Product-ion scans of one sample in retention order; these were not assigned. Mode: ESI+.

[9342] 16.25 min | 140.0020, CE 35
x <- c(53.7083, 69.0340, 74.5244, 116.5842, 124.3341)
h <- c(177, 1000, 189, 194, 181)

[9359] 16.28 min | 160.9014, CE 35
x <- c(56.9182, 125.0145, 134.8375, 160.9020)
h <- c(428, 415, 463, 1000)

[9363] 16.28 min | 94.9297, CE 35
x <- c(61.9171, 63.9347, 84.0191, 94.9299)
h <- c(896, 839, 1000, 896)

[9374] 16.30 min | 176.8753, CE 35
x <- c(51.5660, 68.4328, 91.0435, 135.9397, 155.3347, 176.8760)
h <- c(157, 152, 173, 170, 155, 1000)

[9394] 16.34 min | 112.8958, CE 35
x <- c(53.1188, 55.5520, 56.2594, 57.4558, 57.5844, 69.7621, 100.6953, 100.9179, 101.4198, 102.2048)
h <- c(926, 842, 893, 854, 837, 939, 1000, 938, 823, 822)

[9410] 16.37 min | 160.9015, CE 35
x <- c(52.7989, 55.8878, 65.7900, 77.0574, 90.1392, 90.9987, 112.7590, 122.2348, 125.7516, 128.6725)
h <- c(869, 719, 875, 1000, 783, 937, 771, 814, 746, 926)

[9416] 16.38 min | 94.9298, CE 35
x <- c(53.1439, 53.2654, 57.5358, 60.5545, 66.1197, 66.3119, 88.3890)
h <- c(981, 919, 976, 1000, 855, 792, 869)

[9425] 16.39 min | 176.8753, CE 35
x <- c(67.0445, 91.0827, 92.9054, 108.0019, 176.8760)
h <- c(181, 179, 208, 167, 1000)

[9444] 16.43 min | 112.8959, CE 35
x <- c(51.1086, 59.7878, 68.4823, 76.3346, 78.8560, 79.3105, 80.4702, 83.2712)
h <- c(1000, 859, 897, 842, 855, 842, 919, 896)

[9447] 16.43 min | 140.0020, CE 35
x <- c(69.0340, 86.0118)
h <- c(1000, 211)

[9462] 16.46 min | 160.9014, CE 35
x <- c(52.9114, 63.9061, 131.0917, 160.9022)
h <- c(455, 505, 491, 1000)

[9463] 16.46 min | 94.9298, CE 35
x <- c(50.7710, 51.6614, 52.9183, 53.8409, 54.1316, 56.9967, 58.2029, 59.7570, 73.5149)
h <- c(807, 805, 826, 807, 717, 815, 744, 1000, 803)

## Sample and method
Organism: Vibrio cholerae
MS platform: Thermo Fusion Orbitrap
This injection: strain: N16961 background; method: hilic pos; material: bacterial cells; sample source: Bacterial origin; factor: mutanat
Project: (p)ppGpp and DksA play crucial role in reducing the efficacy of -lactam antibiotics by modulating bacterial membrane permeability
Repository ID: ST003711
